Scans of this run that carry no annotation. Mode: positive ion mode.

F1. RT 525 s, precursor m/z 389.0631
#mz,Int.
116.968,25
134.978,4
195.036,100
371.054,20
389.064,6

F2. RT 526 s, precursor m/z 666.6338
#mz,Int.
264.268,22
311.295,5
339.290,5
367.321,5
369.352,12
618.606,4
618.631,4
630.610,26
631.562,14
648.625,100
649.309,2
649.556,4
658.595,5
666.638,45

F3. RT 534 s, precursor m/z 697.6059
#mz,Int.
59.063,25
266.282,2
293.212,2
369.344,5
369.358,3
370.353,9
633.661,2
634.637,6
652.636,4
652.655,2
680.410,6
680.567,2
695.474,5
697.602,100

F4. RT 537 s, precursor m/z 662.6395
#mz,Int.
250.252,6
262.253,38
264.267,27
280.258,6
282.274,3
290.292,3
308.293,2
326.305,7
468.425,5
614.620,4
626.613,7
644.627,100
645.664,3
662.637,78

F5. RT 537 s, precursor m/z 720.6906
#mz,Int.
59.064,5
184.072,19
264.263,2
369.346,7
457.442,2
497.450,3
502.403,2
561.484,4
579.530,70
579.567,3
634.619,4
662.637,2
685.557,9
720.697,100

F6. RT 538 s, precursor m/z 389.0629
#mz,Int.
116.968,24
134.978,3
195.036,100
371.054,21
389.067,6

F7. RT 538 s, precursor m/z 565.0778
#mz,Int.
195.035,19
268.952,2
310.995,4
329.007,11
353.041,3
371.052,100
565.085,9

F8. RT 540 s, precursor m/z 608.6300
#mz,Int.
240.267,1
268.298,20
286.312,3
286.324,1
340.355,12
588.731,1
590.618,29
591.370,1
591.631,2
608.629,100

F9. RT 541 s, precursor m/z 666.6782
#mz,Int.
59.063,8
311.301,2
369.352,23
607.554,3
607.575,4
608.645,2
621.313,2
631.609,5
648.611,7
648.656,7
649.311,3
649.550,2
664.564,3
666.674,100

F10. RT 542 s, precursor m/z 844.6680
#mz,Int.
116.969,3
184.073,9
195.036,64
632.627,4
786.596,17
844.669,100

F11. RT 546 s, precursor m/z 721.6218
#mz,Int.
59.064,82
59.076,13
165.176,21
184.075,62
185.078,17
397.275,25
580.529,100
634.628,21
634.661,31
640.648,21
658.660,48
686.620,11

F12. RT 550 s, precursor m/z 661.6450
#mz,Int.
293.209,3
346.337,8
360.349,7
626.610,100
644.624,2
661.650,16

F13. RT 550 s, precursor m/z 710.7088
#mz,Int.
59.063,9
264.271,3
265.270,3
411.352,4
439.374,5
465.385,3
467.403,3
493.424,14
521.451,7
634.650,2
647.649,20
652.645,2
665.661,10
710.710,100

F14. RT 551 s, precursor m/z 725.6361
#mz,Int.
59.063,15
60.066,1
195.038,2
337.037,1
542.486,7
646.651,2
664.666,2
666.474,6
666.492,2
690.636,1
725.636,100

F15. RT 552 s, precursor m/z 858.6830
#mz,Int.
116.967,5
184.074,15
195.036,100
196.037,3
601.520,4
646.643,9
759.560,5
763.499,17
775.546,4
793.551,12
799.509,7
800.599,6
823.567,3
841.684,8

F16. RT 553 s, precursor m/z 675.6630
#mz,Int.
360.352,92
640.628,100
658.643,3
675.664,30

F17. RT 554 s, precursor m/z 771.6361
#mz,Int.
59.063,9
184.077,12
548.469,12
577.571,6
610.881,3
611.889,6
612.885,3
650.609,3
686.630,11
686.641,18
712.534,3
736.475,10
736.657,14
771.644,100

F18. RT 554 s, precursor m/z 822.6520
#mz,Int.
161.132,2
184.074,3
523.378,4
525.391,10
527.407,12
537.486,3
551.481,2
599.498,25
762.628,2
787.607,2
804.715,2
805.628,2
805.652,2
822.655,100

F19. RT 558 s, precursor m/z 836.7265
#mz,Int.
184.073,15
515.413,6
517.425,6
523.473,13
537.448,37
549.483,33
563.468,35
565.478,9
577.515,6
591.493,25
597.487,13
819.652,15
819.696,18
836.732,100

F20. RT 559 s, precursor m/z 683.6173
#mz,Int.
147.117,3
161.132,3
244.219,2
258.229,2
279.227,2
280.238,4
367.338,12
368.338,23
369.353,67
370.355,100
648.578,37
666.599,5

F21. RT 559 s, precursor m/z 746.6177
#mz,Int.
88.075,3
89.074,1
161.129,4
184.073,7
473.362,19
501.392,14
523.472,59
680.607,1
686.603,1
711.638,2
746.621,100

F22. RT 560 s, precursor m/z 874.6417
#mz,Int.
195.035,2
217.018,36
680.619,80
874.648,100

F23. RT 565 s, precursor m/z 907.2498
#mz,Int.
184.073,6
221.081,2
281.050,3
282.055,1
341.011,3
342.018,2
355.068,7
356.068,5
359.035,1
429.092,11
430.085,9
504.097,2
640.620,4
907.257,100

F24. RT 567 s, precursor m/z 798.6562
#mz,Int.
161.132,3
499.378,2
501.392,11
525.393,16
527.409,4
575.501,54
798.655,100

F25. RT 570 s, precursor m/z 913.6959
#mz,Int.
233.192,1
598.462,3
601.518,7
602.520,6
613.493,2
614.482,11
645.488,1
719.573,2
828.531,3
828.582,3
855.701,1
855.733,1
896.736,7
913.691,100

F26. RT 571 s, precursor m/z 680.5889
#mz,Int.
147.117,3
215.179,3
277.219,6
295.226,16
369.350,90
439.207,7
495.265,23
551.324,29
607.386,29
645.617,3
662.637,3
662.679,17
663.449,100
663.573,33

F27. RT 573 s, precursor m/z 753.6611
#mz,Int.
59.064,10
430.377,2
480.394,1
508.439,1
559.524,1
694.489,1
694.509,3
712.368,1
718.654,1
736.605,1
751.240,1
753.666,100

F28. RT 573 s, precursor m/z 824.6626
#mz,Int.
184.072,3
520.505,6
525.390,8
527.409,10
537.479,2
551.406,2
551.486,2
601.517,23
630.611,2
765.475,3
765.597,3
806.742,2
807.713,2
824.665,100

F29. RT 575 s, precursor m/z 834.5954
#mz,Int.
184.073,9
195.037,3
521.454,2
547.467,9
549.470,1
561.471,1
563.470,2
575.502,35
603.530,19
651.590,1
775.510,3
817.678,2
832.588,1
834.594,100

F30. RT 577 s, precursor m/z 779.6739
#mz,Int.
59.061,11
221.046,6
222.043,5
253.031,6
473.327,7
474.316,11
491.341,18
492.331,12
551.515,5
573.476,6
575.504,7
732.573,15
744.617,100
762.630,28

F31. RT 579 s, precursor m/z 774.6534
#mz,Int.
161.134,3
184.073,5
473.354,1
501.390,23
551.501,41
757.715,2
774.651,100

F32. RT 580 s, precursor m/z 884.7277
#mz,Int.
184.072,2
379.290,1
571.477,2
573.485,34
575.497,32
577.525,5
587.463,2
589.485,2
597.495,2
601.505,2
625.519,2
867.672,4
867.704,13
884.726,100

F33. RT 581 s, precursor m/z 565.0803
#mz,Int.
116.970,3
195.037,24
268.951,4
310.996,7
329.005,16
353.053,4
371.053,100
371.088,2
565.075,13

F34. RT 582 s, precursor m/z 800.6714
#mz,Int.
161.132,2
184.075,2
501.391,14
527.406,20
577.514,63
800.669,100

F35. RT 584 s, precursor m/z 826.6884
#mz,Int.
161.132,3
184.073,1
525.392,5
527.405,20
529.418,3
601.607,2
603.529,47
808.750,1
809.638,1
821.648,3
821.693,1
826.680,100

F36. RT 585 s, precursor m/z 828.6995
#mz,Int.
264.266,3
507.439,3
529.415,3
530.528,4
531.432,3
533.453,5
557.451,4
571.462,4
573.481,4
599.503,4
605.537,6
810.762,22
811.678,5
828.700,100

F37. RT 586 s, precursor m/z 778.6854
#mz,Int.
473.332,4
479.402,5
481.423,12
505.415,4
507.436,11
519.435,9
521.449,6
522.522,6
535.466,6
561.483,8
563.502,5
743.618,14
761.631,4
778.682,100

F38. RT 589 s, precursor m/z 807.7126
#mz,Int.
59.063,11
184.072,3
510.447,1
549.474,1
550.498,1
624.492,1
748.485,1
748.560,1
790.670,1
790.746,1
807.713,100

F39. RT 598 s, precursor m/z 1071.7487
#mz,Int.
116.969,4
195.036,90
1071.750,100

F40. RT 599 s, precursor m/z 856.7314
#mz,Int.
535.470,3
547.467,4
557.456,3
559.468,13
561.481,17
563.502,4
571.465,3
573.482,4
597.483,9
599.498,14
601.515,6
838.795,4
839.707,10
856.733,100

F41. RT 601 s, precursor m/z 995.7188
#mz,Int.
116.970,6
195.036,100
647.518,3
648.500,9
649.498,3
649.521,11
650.522,30
673.519,3
674.534,4
801.683,5
845.735,4
925.719,6
978.647,3
978.747,7

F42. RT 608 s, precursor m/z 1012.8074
#mz,Int.
59.063,4
184.072,2
195.036,3
599.520,1
825.677,3
826.677,1
826.711,1
925.729,4
927.656,1
927.733,24
951.677,1
952.690,23
995.669,6
1012.814,100

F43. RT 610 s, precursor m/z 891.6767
#mz,Int.
88.079,2
574.492,2
575.491,7
576.506,20
577.519,20
578.521,43
602.526,3
603.534,9
604.534,12
604.563,5
618.509,4
873.848,2
874.750,10
891.677,100

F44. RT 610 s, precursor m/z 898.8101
#mz,Int.
575.500,31
576.505,75
577.508,67
597.482,11
598.489,35
599.496,56
600.505,59
601.510,82
602.519,41
603.524,45
624.503,16
625.507,24
627.524,12
881.746,100

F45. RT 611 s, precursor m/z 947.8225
#mz,Int.
339.288,15
599.501,11
600.503,17
601.516,54
602.520,95
624.500,11
625.515,53
626.519,100
647.499,14
648.504,34
649.512,12
650.518,27
674.517,10
930.756,61

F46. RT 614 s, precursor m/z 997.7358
#mz,Int.
116.968,5
143.118,6
195.036,100
649.499,4
649.524,4
650.519,6
652.537,12
698.520,4
877.700,3
937.703,4
937.735,9
980.670,7
980.762,6
997.728,66

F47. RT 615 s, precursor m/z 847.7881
#mz,Int.
547.471,36
548.474,62
549.486,65
550.488,100
551.500,7
552.504,13
573.486,50
574.489,92
575.501,47
576.504,87
578.519,8
601.516,23
602.520,58
830.727,27

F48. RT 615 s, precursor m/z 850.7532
#mz,Int.
548.474,7
549.483,9
550.486,14
551.489,11
552.501,9
553.501,6
574.489,7
575.496,10
576.501,16
577.505,12
578.510,9
579.509,5
602.517,5
850.761,100

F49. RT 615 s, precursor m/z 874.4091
#mz,Int.
263.237,3
573.485,11
574.489,25
575.500,51
576.504,100
577.509,23
578.520,8
599.501,23
600.505,61
601.511,21
602.520,22
603.523,5
856.743,25
857.747,10

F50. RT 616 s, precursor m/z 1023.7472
#mz,Int.
116.967,5
195.036,100
873.766,5
877.708,3
1023.748,96

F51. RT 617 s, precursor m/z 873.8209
#mz,Int.
263.238,8
573.486,46
574.489,66
575.500,81
576.503,100
577.517,37
578.519,56
599.501,67
600.504,92
601.518,32
602.519,57
838.734,16
856.742,87
870.964,8

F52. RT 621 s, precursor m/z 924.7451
#mz,Int.
575.502,25
577.515,12
578.520,21
579.524,17
599.501,16
601.518,84
603.530,17
625.517,100
627.533,92
629.548,11
651.530,25
653.547,8
889.760,10
907.771,96

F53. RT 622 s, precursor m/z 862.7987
#mz,Int.
561.490,25
562.489,66
563.498,100
564.506,80
565.511,77
575.501,20
576.505,38
577.510,41
588.506,36
589.511,44
591.527,20
602.520,45
603.526,61
605.542,18

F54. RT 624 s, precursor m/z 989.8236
#mz,Int.
59.063,4
549.496,4
575.503,4
603.538,8
649.531,2
827.711,2
904.745,11
926.529,2
929.709,83
972.827,3
989.822,100

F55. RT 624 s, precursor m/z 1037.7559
#mz,Int.
116.969,6
195.037,68
576.523,6
577.508,4
849.779,3
853.718,7
855.716,6
875.801,8
879.738,55
903.728,12
931.743,4
955.767,10
1020.720,10
1037.741,100

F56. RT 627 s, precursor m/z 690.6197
#mz,Int.
135.117,2
161.129,2
369.166,2
369.348,40
370.353,100
371.355,67
673.580,4

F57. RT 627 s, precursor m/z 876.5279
#mz,Int.
263.237,3
265.252,2
575.502,39
576.505,100
577.512,89
578.520,86
579.524,52
601.517,33
602.521,100
603.525,70
604.536,11
605.539,8
858.759,5
859.762,15

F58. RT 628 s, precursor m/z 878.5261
#mz,Int.
575.497,8
576.502,33
577.507,72
578.513,100
579.519,78
580.527,53
581.534,19
602.518,25
603.523,62
604.528,74
605.532,37
606.543,7
860.759,6
861.766,10

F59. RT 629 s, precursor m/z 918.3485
#mz,Int.
612.884,18
613.889,100
614.896,18
918.347,78

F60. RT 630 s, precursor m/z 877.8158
#mz,Int.
575.501,11
576.506,47
577.509,92
578.515,100
579.524,71
580.527,54
601.517,7
602.520,40
603.523,83
604.527,75
605.538,11
606.541,9
860.765,22
874.976,4

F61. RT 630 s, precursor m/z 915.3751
#mz,Int.
609.862,8
610.871,91
611.878,100
612.883,59
613.889,20
614.891,3

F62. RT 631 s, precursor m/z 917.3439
#mz,Int.
611.878,7
612.884,82
613.891,50
614.892,4
917.342,100

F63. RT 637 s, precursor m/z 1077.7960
#mz,Int.
184.073,7
195.036,58
577.512,4
603.532,8
605.558,9
625.519,6
627.521,4
653.546,6
876.791,5
881.758,6
882.754,17
883.761,77
907.766,4
1077.791,100

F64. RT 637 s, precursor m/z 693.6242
#mz,Int.
135.117,2
147.119,4
161.132,2
162.135,2
259.240,2
369.351,37
370.355,89
371.357,100
372.362,40
676.603,3
693.622,60

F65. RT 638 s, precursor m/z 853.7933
#mz,Int.
550.491,1
551.499,4
552.504,12
553.507,19
554.512,14
577.515,3
578.519,17
579.523,34
580.526,30
581.545,1
853.794,100

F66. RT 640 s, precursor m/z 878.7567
#mz,Int.
265.252,2
575.500,2
576.505,8
577.517,50
578.521,100
579.523,96
580.536,6
581.539,6
603.534,24
604.537,75
605.540,80
607.553,2
861.780,8
875.980,4

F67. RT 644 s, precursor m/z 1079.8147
#mz,Int.
116.969,4
134.981,2
184.074,7
195.037,81
909.765,3
1079.815,100

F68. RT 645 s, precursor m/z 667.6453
#mz,Int.
147.117,3
161.133,3
243.211,2
369.351,77
370.355,100

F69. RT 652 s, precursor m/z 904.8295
#mz,Int.
265.252,5
339.289,2
577.516,26
603.530,81
605.545,100
607.559,11
631.563,29
887.803,11
901.920,5
904.825,77

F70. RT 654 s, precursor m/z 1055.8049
#mz,Int.
116.970,3
195.037,78
575.504,2
601.517,2
603.530,6
629.529,2
629.556,3
631.561,11
633.583,4
905.831,2
910.776,2
970.760,2
1037.995,3
1055.818,100

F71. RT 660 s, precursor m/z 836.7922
#mz,Int.
537.523,58
551.501,6
563.539,100
565.555,4
577.514,15
591.567,2
819.777,17
836.802,55

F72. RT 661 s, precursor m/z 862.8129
#mz,Int.
561.523,5
563.536,95
565.552,18
575.503,4
577.516,17
589.553,84
591.568,4
603.531,6
845.792,19
862.812,100

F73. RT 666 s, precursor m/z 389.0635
#mz,Int.
116.969,23
134.979,3
195.036,100
371.054,19
389.062,7

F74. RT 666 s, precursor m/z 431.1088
#mz,Int.
116.968,13
195.036,56
237.083,100
431.111,8

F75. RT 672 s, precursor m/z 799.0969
#mz,Int.
217.017,56
393.035,3
411.045,100
587.056,6
605.069,31
781.080,2
799.095,16

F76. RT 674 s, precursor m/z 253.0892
#mz,Int.
59.063,39
88.938,2
114.952,2
116.968,58
134.978,5
152.988,2
195.036,100
253.089,12

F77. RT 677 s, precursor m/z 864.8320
#mz,Int.
184.073,2
537.519,3
563.537,35
565.555,81
577.519,17
579.525,6
591.568,100
593.582,5
605.545,7
782.561,4
806.567,8
847.807,19
847.856,2
864.831,97

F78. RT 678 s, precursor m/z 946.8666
#mz,Int.
369.349,3
575.505,5
577.509,2
603.524,3
605.558,2
619.577,2
645.582,3
647.594,11
649.595,15
659.597,3
661.613,2
673.612,10
675.630,7
946.870,100

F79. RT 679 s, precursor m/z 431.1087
#mz,Int.
116.968,13
134.979,3
195.036,67
237.083,100

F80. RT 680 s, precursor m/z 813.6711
#mz,Int.
184.073,27
369.350,2
675.620,1
795.676,1
811.056,1
813.680,100

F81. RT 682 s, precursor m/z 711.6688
#mz,Int.
59.064,24
217.013,3
411.037,2
652.484,6
670.228,3
694.450,9
711.674,100

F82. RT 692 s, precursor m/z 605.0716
#mz,Int.
217.018,99
217.105,2
411.045,100
605.074,12

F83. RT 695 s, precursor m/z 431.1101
#mz,Int.
116.968,13
134.979,3
195.036,62
237.083,100
431.110,10

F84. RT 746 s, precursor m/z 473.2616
#mz,Int.
59.063,9
116.968,17
134.979,5
195.036,91
237.083,100
279.093,25
388.210,3
412.960,3
473.265,53

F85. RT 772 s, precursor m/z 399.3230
#mz,Int.
59.063,7
173.096,7
175.114,2
199.072,5
217.018,17
256.964,3
296.298,3
299.162,8
338.960,25
339.155,4
363.304,2
381.315,23
382.368,5
399.325,100

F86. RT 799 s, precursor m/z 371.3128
#mz,Int.
59.063,22
116.969,51
129.055,4
134.978,5
184.855,4
195.036,100
268.263,9
268.949,13
292.998,7
310.994,15
311.009,4
329.006,35
353.046,6
354.370,12

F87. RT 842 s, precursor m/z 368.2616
#mz,Int.
59.063,8
87.044,4
100.112,3
101.061,41
149.026,15
173.086,4
195.032,10
307.980,18
333.204,13
333.279,41
351.206,5
351.235,100
351.296,21

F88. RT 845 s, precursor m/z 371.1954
#mz,Int.
59.063,22
116.969,49
134.980,4
184.858,4
192.895,3
195.036,100
232.986,4
268.259,5
268.951,9
310.997,22
329.007,26
353.041,6
354.373,5
371.195,21

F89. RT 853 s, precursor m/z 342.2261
#mz,Int.
59.064,12
116.970,19
171.103,4
180.983,4
195.036,77
249.184,8
256.972,5
260.070,17
301.078,61
301.142,23
324.216,36
325.176,6
325.297,27
342.226,100

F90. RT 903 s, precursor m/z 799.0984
#mz,Int.
217.018,56
393.035,3
411.046,100
587.062,6
605.074,36
799.100,17

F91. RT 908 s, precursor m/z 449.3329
#mz,Int.
59.063,100
116.966,4
195.035,47
196.038,12
197.041,10
217.019,9
232.991,8
238.998,11
253.094,7
254.085,7
254.975,17
255.089,13
255.195,2
388.932,3

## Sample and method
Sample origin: Homo sapiens
Clinical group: stopped therapy within 6 months due to arthralgia
Material: serum
Method: positive mode
Time: baseline
Treatment: before aromatase inhibitor therapy
Data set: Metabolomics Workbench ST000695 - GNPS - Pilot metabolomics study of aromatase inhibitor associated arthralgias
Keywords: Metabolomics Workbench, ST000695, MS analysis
